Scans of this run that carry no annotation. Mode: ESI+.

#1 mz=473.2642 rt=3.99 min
199.0329 | 11.54%
325.2351 | 11.22%
329.1575 | 13.09%
387.8307 | 10.58%
391.1651 | 13.99%
413.1160 | 22.99%
415.2235 | 41.33%
417.1947 | 43.70%
419.3416 | 10.53%
427.2336 | 9.53%
437.2395 | 93.95%
454.2472 | 9.14%
455.2672 | 100.00%
456.2397 | 17.58%

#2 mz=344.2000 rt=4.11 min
85.0561 | 24.27%
102.0890 | 8.29%
183.2155 | 14.09%
184.1619 | 6.28%
210.1694 | 4.82%
212.0625 | 5.65%
262.9862 | 7.01%
284.1924 | 8.14%
285.3002 | 100.00%
286.2274 | 6.51%
302.0653 | 7.38%
303.0060 | 6.91%
326.2903 | 7.44%
327.3698 | 29.03%

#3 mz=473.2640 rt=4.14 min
290.8911 | 16.91%
319.0751 | 21.07%
356.9435 | 22.83%
363.1989 | 16.26%
385.2303 | 26.07%
395.2048 | 18.35%
415.0531 | 100.00%
417.2131 | 56.59%
419.2019 | 26.37%
437.1648 | 77.78%
439.9208 | 18.02%
445.3303 | 21.69%
446.6867 | 17.46%
455.3059 | 44.24%

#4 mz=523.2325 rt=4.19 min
405.2382 | 6.98%
406.8556 | 7.67%
438.1741 | 9.09%
463.0890 | 19.96%
464.5052 | 24.94%
465.2292 | 100.00%
473.2606 | 6.51%
479.3018 | 11.36%
485.3036 | 9.44%
487.2293 | 19.49%
490.0626 | 6.87%
491.3928 | 6.10%
505.4430 | 51.32%
506.4568 | 6.49%

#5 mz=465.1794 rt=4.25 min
331.1208 | 4.87%
377.1959 | 3.00%
387.1964 | 61.67%
408.1922 | 2.93%
409.1352 | 100.00%
433.1793 | 99.85%
447.3270 | 4.22%
448.3351 | 2.77%

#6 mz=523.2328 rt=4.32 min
240.9990 | 3.41%
360.8989 | 3.16%
408.3947 | 2.94%
434.1949 | 3.11%
437.8482 | 4.82%
439.0730 | 3.88%
441.0979 | 2.68%
462.8704 | 12.70%
464.1818 | 5.91%
465.1743 | 100.00%
485.9143 | 3.22%
504.5528 | 24.12%
505.3732 | 13.81%
506.3116 | 9.04%

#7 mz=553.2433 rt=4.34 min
409.1835 | 2.28%
410.2338 | 3.12%
465.1847 | 70.41%
466.2162 | 70.85%
493.0656 | 5.34%
495.2281 | 100.00%
517.2468 | 2.10%
521.4070 | 2.17%
535.2711 | 7.94%

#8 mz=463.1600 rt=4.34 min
275.0083 | 14.51%
351.0394 | 21.94%
407.1019 | 100.00%
463.1650 | 30.47%

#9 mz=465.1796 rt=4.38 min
331.1705 | 4.06%
377.1258 | 3.41%
387.2003 | 59.77%
408.1866 | 6.38%
409.1498 | 85.25%
433.1610 | 100.00%
447.2534 | 2.78%

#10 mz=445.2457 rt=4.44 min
191.1688 | 7.24%
279.2367 | 8.33%
328.9843 | 12.65%
333.0869 | 5.93%
335.3954 | 15.08%
360.0144 | 6.13%
362.9712 | 35.21%
367.2184 | 14.23%
385.0954 | 43.51%
386.9720 | 10.47%
409.3269 | 37.06%
427.2661 | 100.00%
428.3448 | 10.03%
429.1501 | 84.96%

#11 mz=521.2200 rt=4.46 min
256.2759 | 2.64%
264.3104 | 22.38%
265.1956 | 3.03%
280.3180 | 5.19%
282.2843 | 3.86%
347.1758 | 3.87%
409.2004 | 6.06%
439.2543 | 2.62%
461.1517 | 4.58%
463.0836 | 2.96%
485.2331 | 5.51%
502.4790 | 100.00%
503.4576 | 62.65%
504.2519 | 4.64%

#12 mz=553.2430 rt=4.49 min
465.2243 | 14.70%
466.3074 | 26.42%
495.2082 | 100.00%
535.4523 | 2.12%

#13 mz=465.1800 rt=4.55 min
331.1055 | 5.30%
377.0973 | 2.88%
387.1387 | 66.55%
408.0889 | 5.86%
409.0717 | 51.95%
433.1168 | 100.00%
447.2705 | 3.55%

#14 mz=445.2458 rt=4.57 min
223.1300 | 14.87%
251.2245 | 17.00%
255.1753 | 20.90%
265.7667 | 25.90%
315.2781 | 17.65%
317.2006 | 21.46%
358.3596 | 17.88%
360.1622 | 57.96%
382.2579 | 13.56%
383.4142 | 17.19%
387.3115 | 16.49%
427.4844 | 100.00%
429.1975 | 86.13%
436.8432 | 22.45%

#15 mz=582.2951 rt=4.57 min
195.0417 | 24.44%
283.1099 | 2.53%
313.1215 | 7.41%
369.1823 | 20.08%
439.1281 | 64.89%
495.1907 | 100.00%

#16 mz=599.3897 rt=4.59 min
159.0301 | 2.26%
166.2063 | 5.51%
184.1425 | 51.27%
216.0887 | 32.30%
298.1924 | 100.00%
298.9044 | 2.73%
302.2012 | 13.59%
385.2853 | 22.00%
459.2237 | 6.08%
467.3589 | 20.76%
499.3312 | 50.68%
517.2241 | 2.91%
539.1682 | 6.47%

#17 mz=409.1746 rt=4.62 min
245.2313 | 17.50%
326.9600 | 23.59%
331.2219 | 22.98%
338.3428 | 64.25%
348.3075 | 7.24%
349.2970 | 13.13%
350.9055 | 23.59%
351.9306 | 24.50%
353.2545 | 24.90%
373.0883 | 12.32%
377.1463 | 35.67%
390.4183 | 28.22%
391.3398 | 100.00%
392.0265 | 12.96%

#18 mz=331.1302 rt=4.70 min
175.0274 | 68.36%
181.0481 | 5.80%
227.0788 | 7.62%
231.0873 | 40.16%
275.0854 | 100.00%
313.1772 | 8.39%

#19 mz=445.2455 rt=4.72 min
229.2651 | 13.23%
253.1929 | 9.12%
303.2136 | 8.91%
331.0569 | 8.26%
360.2830 | 16.74%
362.9976 | 5.15%
387.0141 | 24.40%
427.3741 | 100.00%
429.2357 | 51.56%
436.8311 | 19.91%

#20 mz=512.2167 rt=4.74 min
104.1068 | 45.51%
125.0006 | 2.44%
128.9532 | 4.86%
133.0856 | 2.32%
164.9212 | 7.64%
184.0732 | 100.00%
311.2574 | 2.49%
427.2180 | 2.52%
494.3240 | 12.21%
498.9614 | 2.26%

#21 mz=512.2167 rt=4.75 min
184.1353 | 14.42%
312.3011 | 5.45%
368.8517 | 4.66%
427.1006 | 4.77%
440.2654 | 13.05%
440.9334 | 4.59%
449.4570 | 3.94%
452.2872 | 6.01%
453.3335 | 5.18%
454.3606 | 5.94%
473.9413 | 3.48%
493.4339 | 8.71%
494.4519 | 100.00%
495.2985 | 55.52%

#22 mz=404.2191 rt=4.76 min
125.1561 | 27.53%
128.9256 | 26.41%
128.9535 | 94.53%
164.9208 | 64.07%
227.9649 | 27.59%
227.9836 | 32.09%
346.1765 | 100.00%
349.0604 | 93.11%
361.7559 | 30.44%
391.1571 | 31.61%

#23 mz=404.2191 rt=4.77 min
151.0100 | 23.79%
261.2893 | 12.82%
268.9171 | 13.78%
322.0030 | 17.72%
322.9343 | 13.02%
344.2080 | 19.02%
344.9366 | 22.55%
346.1457 | 93.36%
347.2139 | 13.75%
348.2212 | 15.81%
361.3613 | 30.40%
368.2997 | 15.56%
386.3759 | 100.00%
387.3795 | 65.67%

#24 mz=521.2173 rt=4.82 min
264.2256 | 15.91%
265.1834 | 4.57%
279.2521 | 2.44%
280.2932 | 6.21%
281.2024 | 2.18%
347.3323 | 9.91%
395.0906 | 2.10%
439.0664 | 2.92%
461.1875 | 2.97%
463.2147 | 3.19%
485.3287 | 5.17%
502.4410 | 100.00%
503.4275 | 43.46%
504.3085 | 4.85%

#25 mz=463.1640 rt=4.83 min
104.0995 | 9.95%
189.0318 | 4.98%
245.0634 | 5.94%
253.0840 | 7.85%
274.9661 | 38.75%
313.1564 | 9.12%
351.0579 | 25.51%
403.2047 | 12.66%
404.9443 | 6.58%
407.0461 | 100.00%
427.3867 | 16.71%
444.3494 | 12.92%
445.2559 | 53.86%
446.2569 | 5.67%

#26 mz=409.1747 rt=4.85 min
324.0360 | 12.85%
326.9054 | 24.23%
331.1001 | 9.91%
338.2247 | 99.32%
349.2445 | 17.54%
351.1798 | 31.47%
363.3217 | 15.58%
365.3963 | 9.01%
367.2288 | 15.05%
373.2723 | 10.31%
377.1638 | 13.37%
390.3277 | 30.69%
391.2881 | 100.00%
392.2707 | 28.03%

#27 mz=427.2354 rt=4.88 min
129.1494 | 12.73%
269.2498 | 57.62%
287.0684 | 15.56%
315.2269 | 21.24%
345.0023 | 83.54%
353.0289 | 10.97%
355.3139 | 12.81%
367.0444 | 55.18%
369.1655 | 48.29%
383.4371 | 12.38%
391.2712 | 21.48%
400.9851 | 13.87%
409.3533 | 100.00%
410.2283 | 10.52%

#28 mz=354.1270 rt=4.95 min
103.1287 | 69.02%
136.9460 | 30.21%
175.1966 | 87.41%
210.1672 | 100.00%
253.2061 | 32.00%
267.2551 | 17.54%
280.2961 | 30.21%
290.1723 | 20.99%
294.1820 | 60.64%
296.1722 | 33.75%
322.1729 | 21.27%
323.2814 | 15.62%
336.2402 | 85.86%
337.0348 | 96.99%

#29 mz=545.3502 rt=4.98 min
375.3477 | 17.37%
391.4589 | 17.33%
423.3571 | 41.63%
429.2449 | 16.96%
459.9160 | 26.34%
461.0221 | 25.02%
463.1151 | 50.24%
485.0773 | 41.85%
487.1571 | 27.27%
501.2144 | 30.64%
513.5320 | 34.84%
526.6754 | 20.80%
527.4041 | 100.00%
528.2584 | 14.84%

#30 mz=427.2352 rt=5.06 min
185.1034 | 8.48%
269.2325 | 51.71%
284.1709 | 6.35%
287.2500 | 20.14%
315.2936 | 21.94%
344.9868 | 83.64%
367.1599 | 31.15%
369.0528 | 78.12%
384.9791 | 16.47%
391.3317 | 57.03%
395.2063 | 7.92%
399.2962 | 7.71%
409.2760 | 100.00%
410.4162 | 16.39%

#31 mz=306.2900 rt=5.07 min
125.0536 | 84.47%
151.0158 | 19.73%
168.1057 | 40.98%
175.1831 | 32.59%
207.1716 | 92.51%
220.8382 | 100.00%
223.8678 | 24.93%
228.2686 | 20.38%
248.1828 | 29.00%
249.0113 | 44.61%
265.0891 | 24.65%
271.0582 | 19.93%
278.2171 | 21.48%
288.2329 | 94.16%

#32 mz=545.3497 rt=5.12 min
375.2681 | 23.47%
377.2541 | 20.83%
423.4392 | 20.37%
463.1749 | 28.69%
485.3763 | 23.18%
487.2995 | 53.42%
489.2198 | 31.40%
501.2786 | 20.37%
510.3579 | 18.69%
513.3659 | 32.89%
526.4509 | 28.69%
527.2925 | 100.00%
528.2535 | 21.50%
536.2623 | 22.84%

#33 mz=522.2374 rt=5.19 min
279.2473 | 13.60%
280.2328 | 11.88%
329.3028 | 6.54%
347.2390 | 37.18%
348.2887 | 22.58%
449.0852 | 100.00%
464.2244 | 8.72%
466.2868 | 6.04%
485.5063 | 7.94%
486.4679 | 8.73%
503.4821 | 87.21%
504.3725 | 51.90%
505.2029 | 28.34%
513.5237 | 5.75%

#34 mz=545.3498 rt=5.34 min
335.3794 | 22.81%
357.1768 | 42.63%
403.2925 | 42.33%
460.3357 | 28.08%
463.2736 | 27.42%
478.3877 | 83.59%
482.9030 | 22.83%
485.3265 | 84.28%
501.2910 | 41.53%
510.5844 | 37.65%
513.0602 | 33.72%
519.9383 | 19.67%
527.2357 | 100.00%
528.4947 | 26.27%

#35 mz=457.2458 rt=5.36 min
156.1001 | 5.98%
233.0613 | 12.47%
372.0558 | 7.41%
372.8961 | 7.09%
375.0708 | 17.33%
397.0152 | 25.17%
398.0789 | 7.06%
399.1609 | 28.22%
401.2106 | 6.49%
413.2923 | 11.90%
430.0267 | 5.98%
438.3145 | 9.72%
439.3669 | 100.00%
440.2334 | 9.80%

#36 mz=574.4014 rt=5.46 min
104.1070 | 6.07%
125.8535 | 3.23%
128.9541 | 7.90%
164.9207 | 5.80%
184.0733 | 21.72%
345.0724 | 3.23%
364.9763 | 3.65%
369.8009 | 3.56%
375.1715 | 100.00%
410.8488 | 11.41%
431.2343 | 72.07%
487.2948 | 21.98%
510.4403 | 4.17%
568.3679 | 4.27%

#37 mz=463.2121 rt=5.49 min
128.9535 | 100.00%
155.1284 | 16.68%
164.9214 | 49.45%
177.9990 | 16.13%
215.8260 | 14.66%
222.8538 | 14.91%
259.9673 | 15.73%
268.0049 | 15.41%
272.1377 | 16.45%
275.0049 | 22.22%
282.6930 | 16.36%
322.9084 | 22.09%
343.1320 | 42.02%
407.0796 | 85.49%

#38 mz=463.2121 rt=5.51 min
303.3230 | 5.34%
343.1191 | 5.41%
347.1842 | 5.54%
379.1590 | 8.44%
381.1428 | 7.88%
391.2675 | 7.28%
403.1352 | 24.08%
405.1409 | 7.41%
407.0959 | 33.35%
417.4241 | 6.41%
419.0654 | 8.90%
427.1781 | 14.86%
445.2387 | 100.00%
446.2130 | 19.13%

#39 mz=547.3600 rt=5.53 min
128.9535 | 100.00%
199.1599 | 47.26%
262.2469 | 48.76%
305.1409 | 72.00%
306.2244 | 49.76%
368.9832 | 51.02%
377.2003 | 70.98%
460.9007 | 47.41%
487.2142 | 46.03%
494.3420 | 46.61%
528.5101 | 68.46%

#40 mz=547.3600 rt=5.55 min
327.1195 | 11.54%
423.3402 | 12.01%
461.9645 | 29.35%
463.0346 | 15.50%
465.1845 | 21.01%
487.3933 | 42.29%
488.4260 | 20.15%
489.2774 | 40.50%
503.1571 | 12.07%
511.4535 | 19.02%
515.3671 | 27.47%
528.9554 | 67.58%
529.6369 | 100.00%
530.4078 | 97.66%

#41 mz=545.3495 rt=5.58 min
230.1733 | 14.01%
278.2788 | 10.75%
405.0974 | 21.75%
411.4290 | 15.88%
423.2294 | 13.11%
424.0926 | 10.78%
429.1211 | 20.15%
443.0466 | 12.83%
455.1916 | 13.94%
485.0700 | 27.29%
487.0617 | 39.50%
509.4118 | 19.19%
527.3016 | 100.00%
537.1205 | 12.98%

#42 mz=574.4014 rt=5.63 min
104.1076 | 4.53%
128.9538 | 4.68%
184.0733 | 5.45%
221.1892 | 3.21%
237.9565 | 3.07%
263.7858 | 2.98%
375.1715 | 100.00%
377.1963 | 4.39%
381.9465 | 2.90%
431.2347 | 71.44%
487.2967 | 16.06%
533.0727 | 3.97%
541.9039 | 3.00%
563.3570 | 2.93%

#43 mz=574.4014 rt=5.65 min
431.2489 | 34.11%
487.2261 | 100.00%
488.8949 | 8.72%
493.2794 | 8.76%
514.2586 | 5.20%
515.2787 | 3.86%
516.2866 | 4.18%
517.2720 | 5.89%
530.3554 | 4.78%
541.3445 | 4.73%
542.3588 | 5.62%
555.5190 | 8.50%
556.4235 | 21.57%
557.3437 | 16.46%

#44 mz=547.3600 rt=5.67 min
128.9532 | 100.00%
250.2047 | 34.09%
262.2539 | 46.86%
277.7375 | 37.86%
288.2483 | 34.34%
308.2987 | 36.51%
371.1569 | 55.88%
401.1643 | 41.74%
477.3823 | 29.91%
528.5181 | 74.55%

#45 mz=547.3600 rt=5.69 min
280.2524 | 9.35%
433.4156 | 10.60%
461.8782 | 14.75%
462.9781 | 16.47%
465.0802 | 16.43%
487.2999 | 37.84%
488.2292 | 8.53%
489.2277 | 27.08%
503.1670 | 16.31%
511.2940 | 17.65%
515.5112 | 12.74%
528.8613 | 56.79%
529.5437 | 100.00%
530.4966 | 88.09%

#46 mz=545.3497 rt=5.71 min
184.0623 | 57.52%
301.0969 | 29.98%
385.2305 | 39.16%
431.1891 | 18.73%
433.3385 | 24.62%
451.4729 | 23.28%
456.1098 | 22.06%
462.6620 | 34.52%
471.2959 | 20.32%
485.4152 | 100.00%
487.1918 | 73.63%
526.7516 | 75.29%
527.6115 | 50.63%
528.3060 | 39.67%

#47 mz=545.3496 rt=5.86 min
263.1846 | 31.06%
317.3714 | 30.97%
371.4513 | 24.98%
420.8875 | 42.97%
423.4833 | 35.67%
469.4005 | 30.50%
483.4496 | 62.67%
484.9781 | 19.26%
487.3675 | 62.08%
500.5321 | 65.75%
501.3104 | 16.07%
509.6066 | 18.54%
513.3921 | 14.33%
527.5083 | 100.00%

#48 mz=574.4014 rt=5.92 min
375.2239 | 4.90%
420.4145 | 3.36%
431.2262 | 30.79%
451.5158 | 5.80%
452.3996 | 10.71%
487.2840 | 100.00%
514.0699 | 5.21%
517.3011 | 2.37%
542.2672 | 2.72%
555.4991 | 5.43%
556.4594 | 18.79%
557.4703 | 10.84%

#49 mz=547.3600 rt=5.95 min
445.2773 | 8.40%
455.1485 | 12.01%
487.3227 | 35.69%
488.2874 | 7.65%
489.2114 | 19.93%
493.3506 | 9.49%
503.3682 | 11.74%
511.3261 | 19.01%
515.3951 | 8.43%
528.5426 | 26.27%
529.4235 | 100.00%
530.3528 | 55.18%
538.5803 | 83.15%
547.3525 | 52.49%

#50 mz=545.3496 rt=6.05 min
184.0628 | 9.81%
186.1841 | 7.01%
417.2195 | 4.17%
423.8461 | 4.30%
460.1953 | 16.81%
461.0279 | 5.57%
463.1158 | 6.34%
484.2850 | 8.60%
498.6602 | 6.27%
501.4758 | 13.50%
524.3672 | 2.86%
526.4452 | 73.39%
527.4991 | 100.00%
545.3522 | 9.87%

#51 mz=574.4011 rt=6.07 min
183.0184 | 2.00%
319.1109 | 2.54%
375.1721 | 100.00%
376.0978 | 2.31%
415.9160 | 2.02%
431.2348 | 71.83%
470.3861 | 2.03%
487.2974 | 17.72%

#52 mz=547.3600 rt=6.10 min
137.0982 | 8.36%
371.2750 | 13.42%
447.2858 | 10.79%
449.3395 | 12.22%
486.4648 | 12.51%
487.3480 | 92.33%
488.2495 | 87.01%
489.1398 | 12.71%
490.0833 | 11.60%
511.3130 | 16.65%
528.3545 | 26.61%
529.4396 | 100.00%
530.3668 | 53.12%
538.6082 | 28.88%

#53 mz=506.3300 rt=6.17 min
184.0731 | 7.49%
375.1641 | 10.10%
376.1757 | 37.01%
377.1779 | 51.32%
432.2371 | 27.61%
433.2409 | 100.00%
489.3030 | 64.50%

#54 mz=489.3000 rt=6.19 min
266.1237 | 2.15%
319.1097 | 3.64%
320.1126 | 15.41%
321.1151 | 16.27%
375.1706 | 9.69%
376.1754 | 58.15%
377.1779 | 100.00%
432.2332 | 5.32%
433.2403 | 14.77%

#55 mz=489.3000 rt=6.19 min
376.1566 | 7.68%
377.1486 | 11.88%
431.4112 | 4.28%
432.2630 | 29.74%
433.2085 | 100.00%
471.3177 | 2.02%
472.3114 | 4.43%

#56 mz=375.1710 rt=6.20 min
263.0470 | 45.31%
319.1096 | 100.00%
375.1721 | 58.01%

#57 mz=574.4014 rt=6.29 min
378.2262 | 6.69%
431.2689 | 20.85%
481.3000 | 5.71%
487.3148 | 54.15%
490.3102 | 25.76%
492.3868 | 14.51%
498.4833 | 5.19%
514.2413 | 12.28%
515.2695 | 5.15%
516.3438 | 100.00%
517.3345 | 10.92%
555.6888 | 9.28%
556.5324 | 21.01%
557.5241 | 9.53%

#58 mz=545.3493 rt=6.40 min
184.0733 | 100.00%
185.0768 | 20.21%
545.3549 | 3.49%

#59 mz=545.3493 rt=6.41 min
184.0762 | 75.20%
185.1424 | 16.58%
405.2620 | 4.14%
460.1344 | 4.08%
463.2148 | 6.55%
485.2403 | 8.89%
487.3054 | 14.86%
501.2242 | 7.71%
509.4491 | 6.08%
513.5298 | 7.33%
526.3113 | 12.82%
527.3506 | 100.00%
528.3713 | 11.54%
536.4778 | 6.08%

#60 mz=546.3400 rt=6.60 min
104.1068 | 5.46%
184.0732 | 100.00%
185.0770 | 36.65%
186.0777 | 23.72%
528.3362 | 4.66%
546.3466 | 7.68%

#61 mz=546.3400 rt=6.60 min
125.0160 | 2.06%
184.0866 | 100.00%
185.0685 | 36.33%
186.0515 | 17.72%
485.4099 | 2.08%
526.5328 | 4.34%
527.3668 | 56.84%
528.3519 | 96.19%
529.3661 | 37.30%

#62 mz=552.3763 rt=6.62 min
104.1068 | 100.00%
105.1092 | 10.99%
124.9997 | 22.85%
163.0156 | 33.65%
164.0176 | 10.48%
181.0261 | 19.78%
184.0733 | 27.74%
240.0995 | 30.27%
312.6916 | 9.01%
334.1766 | 16.02%
335.9871 | 8.07%
354.1985 | 8.97%
492.2589 | 28.17%
493.2624 | 61.86%

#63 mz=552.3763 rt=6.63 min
240.0076 | 4.97%
465.5418 | 2.24%
491.2044 | 2.37%
492.2748 | 17.81%
493.3244 | 21.88%
494.3145 | 100.00%
522.3488 | 10.25%
533.7921 | 2.77%
534.5453 | 6.73%
535.4080 | 3.08%

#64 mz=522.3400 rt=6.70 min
104.1068 | 3.74%
184.0733 | 100.00%
185.0770 | 39.14%
186.0777 | 28.37%
504.3356 | 3.40%

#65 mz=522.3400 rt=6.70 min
184.0370 | 84.23%
185.0497 | 36.08%
186.0406 | 24.83%
485.4801 | 2.41%
486.4411 | 2.49%
502.4940 | 4.05%
503.3756 | 11.24%
504.3320 | 100.00%

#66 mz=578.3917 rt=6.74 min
519.4604 | 2.60%
520.3240 | 100.00%
523.1691 | 4.47%
559.4620 | 10.74%
560.4979 | 12.93%
561.4551 | 5.85%

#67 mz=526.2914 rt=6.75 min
180.9773 | 5.26%
311.1886 | 2.90%
385.2332 | 40.65%
467.2144 | 4.58%
508.2491 | 100.00%
526.2885 | 68.31%

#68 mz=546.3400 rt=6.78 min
104.1068 | 46.00%
105.1101 | 14.90%
124.9998 | 2.91%
184.0733 | 100.00%
185.0769 | 35.74%
186.0777 | 22.50%
528.3354 | 10.24%
546.3461 | 18.42%

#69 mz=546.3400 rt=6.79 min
184.0201 | 34.13%
185.0381 | 10.13%
186.0425 | 4.51%
526.3585 | 2.84%
527.3126 | 78.61%
528.3026 | 100.00%
529.3131 | 20.72%

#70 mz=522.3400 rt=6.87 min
184.0412 | 27.59%
185.0266 | 11.21%
186.0942 | 5.95%
485.4695 | 2.08%
502.3943 | 5.17%
503.3284 | 44.31%
504.3094 | 100.00%

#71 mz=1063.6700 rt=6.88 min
104.1068 | 61.67%
124.9998 | 3.49%
184.0733 | 100.00%
258.1099 | 3.34%
483.2486 | 6.05%
484.2515 | 7.07%
485.2544 | 3.58%
502.3292 | 9.33%
520.3397 | 45.58%
526.3290 | 9.48%
543.3257 | 2.31%
544.3392 | 45.14%

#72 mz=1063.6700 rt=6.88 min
484.3574 | 2.62%
502.3543 | 13.78%
520.3527 | 87.45%
526.3425 | 12.08%
534.3676 | 6.56%
542.3751 | 8.44%
543.4677 | 12.85%
544.3669 | 100.00%
558.3762 | 6.51%
623.4606 | 27.08%
647.4824 | 26.49%

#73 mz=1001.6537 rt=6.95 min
104.1067 | 59.28%
124.9997 | 2.10%
184.0732 | 100.00%
258.1099 | 2.93%
464.3132 | 8.78%
482.3235 | 54.98%
502.3286 | 9.69%
520.3394 | 55.91%

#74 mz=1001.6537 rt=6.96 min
464.3221 | 12.88%
482.3008 | 77.00%
496.3062 | 5.84%
502.3165 | 15.31%
520.3347 | 100.00%
534.3636 | 6.78%
585.4016 | 26.54%
623.4381 | 29.93%

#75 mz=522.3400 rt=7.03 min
104.1068 | 44.75%
105.1101 | 13.82%
184.0733 | 100.00%
185.0770 | 40.65%
186.0778 | 26.98%
339.2815 | 2.01%
461.2034 | 5.69%
504.3367 | 11.54%
522.3456 | 27.03%

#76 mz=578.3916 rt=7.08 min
147.0963 | 4.61%
165.1911 | 5.90%
263.3208 | 4.01%
355.3112 | 3.03%
375.3619 | 2.38%
403.4348 | 5.35%
421.4729 | 3.83%
520.3940 | 100.00%
523.5444 | 3.09%
541.5029 | 6.49%
542.6042 | 4.12%
559.5056 | 35.30%
560.6042 | 30.35%
561.4715 | 5.78%

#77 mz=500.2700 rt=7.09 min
145.9978 | 2.00%
337.2737 | 4.62%
439.2222 | 14.12%
457.2323 | 100.00%
500.2751 | 15.01%

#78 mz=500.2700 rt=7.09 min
377.2629 | 2.19%
439.1928 | 100.00%
457.2191 | 92.43%
482.2630 | 17.27%

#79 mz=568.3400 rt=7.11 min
104.1068 | 2.52%
146.9818 | 60.74%
363.2892 | 23.77%
375.2505 | 2.70%
385.2714 | 13.78%
455.2165 | 31.20%
456.2200 | 7.76%
509.2635 | 100.00%
568.3398 | 47.58%

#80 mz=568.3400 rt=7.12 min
385.2551 | 2.98%
455.2297 | 11.52%
456.2330 | 3.60%
509.2488 | 100.00%

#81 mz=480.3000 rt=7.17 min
104.0516 | 3.03%
337.2578 | 6.95%
338.2731 | 8.91%
339.2750 | 23.91%
419.2319 | 2.59%
460.2946 | 4.79%
461.4229 | 10.75%
462.3125 | 100.00%

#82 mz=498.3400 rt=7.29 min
104.1067 | 3.87%
184.0732 | 100.00%
185.0769 | 40.94%
186.0776 | 32.25%
480.3351 | 2.72%
498.3452 | 3.51%

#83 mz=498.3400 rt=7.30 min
184.0267 | 90.33%
185.0198 | 37.18%
186.0193 | 24.88%
478.3304 | 4.38%
479.3278 | 37.38%
480.2954 | 100.00%

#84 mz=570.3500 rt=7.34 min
104.1068 | 47.85%
124.9998 | 2.49%
184.0733 | 100.00%
258.1102 | 2.24%
510.2669 | 6.46%
511.2704 | 4.46%
552.3454 | 7.71%
570.3557 | 10.10%

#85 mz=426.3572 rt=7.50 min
157.0159 | 6.77%
181.1346 | 3.96%
227.0922 | 5.61%
241.1570 | 8.34%
247.2234 | 17.11%
255.1311 | 16.77%
265.2181 | 33.42%
269.1582 | 21.70%
283.1653 | 24.02%
297.1675 | 22.08%
311.1784 | 16.16%
325.2165 | 7.01%
367.2524 | 100.00%
426.3544 | 54.59%

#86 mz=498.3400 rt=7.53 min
104.1068 | 41.60%
105.1101 | 12.90%
184.0732 | 100.00%
185.0769 | 34.72%
186.0777 | 21.12%
315.2802 | 2.01%
479.3322 | 3.83%
480.3353 | 9.62%
498.3460 | 20.10%

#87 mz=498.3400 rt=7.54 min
104.0829 | 6.19%
105.0861 | 2.35%
184.0385 | 24.87%
185.0208 | 7.97%
479.2858 | 100.00%
480.2274 | 26.59%

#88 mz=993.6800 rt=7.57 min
104.1068 | 62.94%
105.1102 | 11.99%
184.0733 | 100.00%
185.0770 | 19.29%
186.0778 | 6.46%
258.1100 | 2.64%
478.3290 | 7.89%
479.3326 | 11.75%
480.3358 | 7.31%
496.3400 | 46.80%
497.3433 | 69.63%
498.3459 | 45.46%

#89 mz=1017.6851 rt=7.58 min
104.1068 | 16.09%
124.9998 | 2.79%
184.0732 | 100.00%
478.3290 | 4.57%
496.3397 | 24.33%
522.3553 | 5.58%

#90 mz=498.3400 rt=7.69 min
104.1067 | 47.78%
105.1100 | 13.96%
125.0000 | 2.48%
184.0732 | 100.00%
185.0769 | 40.72%
186.0776 | 31.08%
315.2783 | 3.50%
480.3345 | 9.38%
498.3459 | 18.20%

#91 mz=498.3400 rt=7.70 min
104.1165 | 5.62%
105.1311 | 2.23%
184.1000 | 22.36%
185.1243 | 8.97%
186.0989 | 5.64%
478.4109 | 4.61%
479.4324 | 33.20%
480.3872 | 100.00%

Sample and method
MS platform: LTQ Velos ETD
Method: LC-MS/MS lipidomics, positive mode
Run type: pooled QC
Study: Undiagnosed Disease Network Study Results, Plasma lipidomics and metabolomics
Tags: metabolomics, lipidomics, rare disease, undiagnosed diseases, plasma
